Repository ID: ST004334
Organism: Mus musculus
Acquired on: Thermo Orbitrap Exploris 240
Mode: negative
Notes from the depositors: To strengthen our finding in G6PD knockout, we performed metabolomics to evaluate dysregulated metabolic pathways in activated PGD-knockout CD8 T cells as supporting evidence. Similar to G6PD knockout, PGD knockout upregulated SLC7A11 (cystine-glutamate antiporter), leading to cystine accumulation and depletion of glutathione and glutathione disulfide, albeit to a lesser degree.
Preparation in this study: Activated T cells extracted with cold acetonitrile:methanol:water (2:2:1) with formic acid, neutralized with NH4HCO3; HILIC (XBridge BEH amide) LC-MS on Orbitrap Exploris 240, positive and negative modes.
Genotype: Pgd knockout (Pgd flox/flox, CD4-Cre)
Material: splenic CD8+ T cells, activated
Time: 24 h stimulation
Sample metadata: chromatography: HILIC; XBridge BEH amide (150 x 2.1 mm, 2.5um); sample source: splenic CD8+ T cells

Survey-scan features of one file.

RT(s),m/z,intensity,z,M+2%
783,89.024,2.0e6,1,3
784,146.046,2.7e7,1,1
784,315.081,1.5e6,1,3
784,131.046,1.0e6,1,-
785,145.062,8.3e6,-,-
785,128.035,1.6e6,1,-
787,133.014,1.3e7,-,-
787,131.047,1.6e6,1,-
787,74.025,1.2e6,-,-
787,104.035,1.1e6,-,-
789,104.035,2.7e6,1,-
789,89.024,2.1e6,-,-
791,104.035,2.8e6,1,-
792,132.030,1.1e7,1,1
795,89.024,4.9e6,-,-
795,104.035,1.8e6,-,-
795,247.971,1.4e6,-,-
795,141.017,1.2e6,-,-
800,96.960,4.3e7,1,4
800,196.923,2.7e6,-,-
800,174.937,1.1e6,-,-
800,216.909,1.0e6,-,-
802,89.024,2.7e6,-,-
802,173.009,2.5e6,1,2
802,129.019,1.6e6,1,-
802,123.902,8.4e5,-,-
803,316.117,1.1e6,1,1
804,389.050,8.2e5,-,-
806,291.084,3.9e6,1,-
807,132.030,2.8e6,-,-
807,329.031,2.5e6,1,1
807,195.051,1.1e6,-,-
808,194.906,9.5e5,-,-
812,89.024,2.1e6,-,-
813,239.017,2.3e6,1,9
818,192.023,8.8e5,-,-
820,96.970,3.4e7,1,1
820,239.077,1.0e7,1,1
820,179.056,9.5e6,1,1
821,78.959,8.7e6,-,-
821,277.033,1.5e6,1,2
823,96.970,5.2e7,1,1
823,194.946,1.8e7,1,1
823,191.020,1.3e7,-,-
823,176.936,1.1e7,1,1
823,78.959,8.8e6,-,-
823,292.924,5.1e6,1,2
823,425.080,1.9e6,1,7
823,111.009,1.4e6,1,-
823,390.899,1.1e6,-,-
824,96.970,5.1e7,1,1
824,275.018,7.8e6,1,16
824,505.988,4.3e6,1,9
824,196.895,3.1e6,-,-
824,372.993,1.6e6,1,14
826,338.987,1.1e6,1,25
827,78.959,6.3e6,-,-
827,89.024,2.7e6,-,-
827,482.961,1.5e6,1,12
831,96.970,2.1e7,-,-
831,89.024,2.2e6,-,-
833,141.017,8.3e5,-,-
836,89.025,3.2e6,-,-
838,96.970,9.1e6,-,-
839,89.024,2.5e6,-,-
839,94.981,9.0e5,-,-
841,78.959,1.1e6,-,-
842,242.080,2.4e6,1,1
842,168.043,1.6e6,1,-
842,141.017,7.9e5,-,-
845,96.970,6.0e6,-,-
849,254.914,9.6e5,-,-
849,94.981,9.5e5,-,-
858,96.970,4.7e6,-,-
861,174.947,9.5e5,-,-
870,156.991,1.0e6,-,-
876,156.991,5.5e6,-,-
885,96.970,3.1e6,-,-
887,158.989,1.0e6,-,-
894,114.980,1.2e6,1,6
894,158.970,9.9e5,1,1
896,194.947,9.4e5,1,7
897,114.980,1.2e6,-,-
898,156.991,1.8e7,1,8
898,236.861,1.4e6,1,21
898,141.017,1.2e6,-,-
898,294.903,1.2e6,1,20
900,158.970,1.0e6,-,-
900,252.893,9.5e5,1,21
901,283.265,1.1e6,1,-
901,255.233,9.3e5,1,-
902,89.024,2.0e6,-,-
908,142.020,1.2e6,-,-
908,236.919,8.0e5,1,13
910,99.006,4.1e6,-,-
910,278.929,1.1e6,1,13
910,223.020,1.0e6,-,-
910,220.945,9.0e5,1,-
912,220.945,1.2e6,1,7
913,223.020,5.0e6,-,-
913,181.010,3.3e6,-,-
913,204.971,1.7e6,-,-
913,176.984,7.9e5,-,-
914,262.955,2.4e6,1,7
915,344.957,1.5e6,1,7
915,278.987,1.0e6,1,8
915,302.948,9.1e5,1,7
916,94.981,1.3e6,-,-
916,178.973,1.2e6,1,-
917,141.017,1.4e8,1,-
917,181.010,5.0e6,-,-
917,204.971,2.0e6,1,-
917,320.997,1.2e6,1,7
918,360.988,1.4e6,1,8
918,426.960,1.0e6,1,7
919,286.974,2.1e6,-,-
919,352.944,9.8e5,1,-
919,508.964,8.1e5,1,-
920,442.992,8.5e5,1,8
921,141.017,1.6e8,-,-
923,99.006,9.6e6,-,-
923,127.001,1.6e6,-,-
924,402.999,9.5e5,1,-
925,181.010,6.7e6,-,-
926,142.020,9.4e6,-,-
928,179.038,9.6e5,-,-
929,119.017,9.1e5,-,-
932,142.020,1.1e7,-,-
934,141.012,1.0e6,-,-
935,141.017,3.0e8,-,-
937,127.001,2.2e6,-,-
937,202.079,1.4e6,-,-
937,639.957,1.0e6,-,-
938,227.692,9.9e5,-,-
940,141.017,3.3e8,1,-
940,504.971,9.1e5,-,-
941,142.020,1.4e7,-,-
942,264.016,8.0e5,1,-
943,99.006,1.1e7,-,-
943,141.021,3.1e6,-,-
943,606.971,1.3e6,1,-
944,762.962,2.1e6,-,-
944,553.988,1.1e6,2,-
944,750.981,1.0e6,1,-
944,985.010,8.3e5,1,10
944,227.694,1.0e6,-,-
944,635.992,8.1e5,1,-
945,345.014,2.0e7,1,-
945,574.994,8.6e6,-,-
945,181.009,7.9e6,-,-
945,127.001,2.2e6,-,-
945,696.990,1.8e6,-,-
945,545.972,1.5e6,1,-
945,778.993,1.2e6,-,-
945,628.477,9.0e5,-,-
946,591.025,1.4e6,-,-
946,791.983,1.0e6,2,-
946,493.994,9.2e5,-,-
946,669.479,8.2e5,-,-
946,803.963,7.8e5,2,-
947,141.017,3.7e8,1,1
947,263.013,1.3e7,-,-
947,99.006,1.1e7,-,-
947,410.986,9.6e6,-,-
947,633.036,9.2e6,1,5
947,715.039,4.9e6,1,5
947,668.978,2.1e6,1,-
947,709.979,1.9e6,-,-
947,903.007,1.9e6,1,10
947,615.995,1.9e6,-,-
947,926.968,1.4e6,-,-
947,647.973,1.2e6,-,-
947,594.990,1.1e6,2,-
947,721.960,9.3e5,2,-
947,879.046,8.7e5,1,-
948,305.023,8.5e7,1,2
948,387.025,7.2e7,1,2
948,223.020,5.0e7,1,-
948,469.029,3.8e7,1,3
948,551.032,1.9e7,1,4
948,427.018,1.1e7,1,-
948,656.997,6.3e6,1,-
948,509.022,5.9e6,-,-
948,739.001,4.9e6,1,-
948,821.004,3.0e6,1,-
948,127.001,2.3e6,1,-
948,627.976,2.3e6,-,-
948,614.986,2.1e6,-,-
948,844.965,1.8e6,1,-
948,797.042,1.7e6,1,8
948,697.999,1.5e6,1,-
948,780.002,9.1e5,2,-
949,586.974,2.2e6,1,-
949,575.998,1.1e6,-,-
949,141.022,9.0e5,-,-
950,492.990,8.7e6,-,-
950,141.021,2.8e6,-,-
950,565.969,1.0e6,-,-
950,411.990,1.0e6,-,-
951,181.009,7.9e6,-,-
951,680.958,2.4e6,-,-
951,178.973,1.7e6,-,-
951,364.959,1.5e6,1,-
951,446.963,8.7e5,1,-
952,532.983,2.2e6,-,-
952,598.955,1.8e6,-,-
953,99.006,1.2e7,1,-
953,328.985,6.3e6,1,2
953,450.979,2.3e6,1,-
953,516.951,1.3e6,1,-
954,246.981,8.1e6,1,-
954,96.970,3.7e6,-,-
954,368.975,2.9e6,1,-
954,282.958,2.0e6,-,-
954,434.948,1.2e6,1,-
954,286.974,2.7e6,1,-
954,260.976,1.4e6,-,-
954,352.944,1.3e6,1,-
954,172.958,1.1e6,-,-
955,99.006,8.6e6,1,-
955,204.971,2.6e6,1,1
955,178.973,2.3e6,-,-
955,270.943,1.3e6,1,-
956,99.006,6.1e6,1,-
958,96.970,4.9e6,-,-
959,96.970,4.9e6,-,-
960,94.981,1.0e6,-,-
962,96.970,4.8e6,-,-
963,94.981,1.0e6,-,-
963,89.024,8.9e5,-,-
965,94.981,1.0e6,-,-
967,99.007,1.4e6,-,-
970,94.981,1.0e6,-,-
971,89.024,1.3e6,-,-
973,96.970,3.8e6,-,-
976,89.024,1.3e6,-,-
979,89.024,1.2e6,-,-
979,213.086,1.0e6,1,-
980,131.083,5.6e6,1,-
980,96.970,3.4e6,-,-
1007,96.970,1.6e6,-,-
1007,172.958,8.5e5,-,-
1013,141.017,1.8e6,-,-
1015,94.981,9.1e5,-,-
1022,89.024,8.1e5,-,-
1023,173.104,5.4e6,1,-
1023,96.970,2.2e6,-,-
1023,172.958,1.2e6,-,-
1024,94.981,1.4e6,-,-
1024,89.024,8.0e5,-,-
1026,131.083,1.5e6,1,-
1031,145.098,1.2e6,1,-
1038,94.981,1.1e6,-,-
1045,141.017,1.3e6,-,-
1052,94.981,9.5e5,-,-
1055,191.020,9.1e5,-,-
1073,96.970,1.8e6,-,-
1076,191.020,1.2e6,1,1
1079,94.981,9.9e5,-,-
1079,194.906,9.0e5,-,-
1090,94.981,9.6e5,-,-
1092,96.970,1.8e6,-,-
1092,191.020,1.2e6,-,-
1092,174.947,1.2e6,-,-
1092,194.906,1.0e6,-,-
1104,94.981,9.6e5,-,-
1112,96.970,1.7e6,-,-
1112,194.906,1.1e6,-,-
1124,94.981,1.0e6,-,-
1130,94.981,1.0e6,-,-
1137,174.947,1.5e6,-,-
1141,96.970,1.6e6,-,-
1147,94.981,1.1e6,-,-
1152,174.947,1.5e6,-,-
1154,94.981,1.1e6,-,-
1161,94.981,8.9e5,-,-
1165,94.981,8.7e5,-,-
1171,94.981,8.1e5,-,-
1174,96.970,1.2e6,-,-
1178,96.970,1.2e6,-,-
1193,94.981,1.1e6,-,-
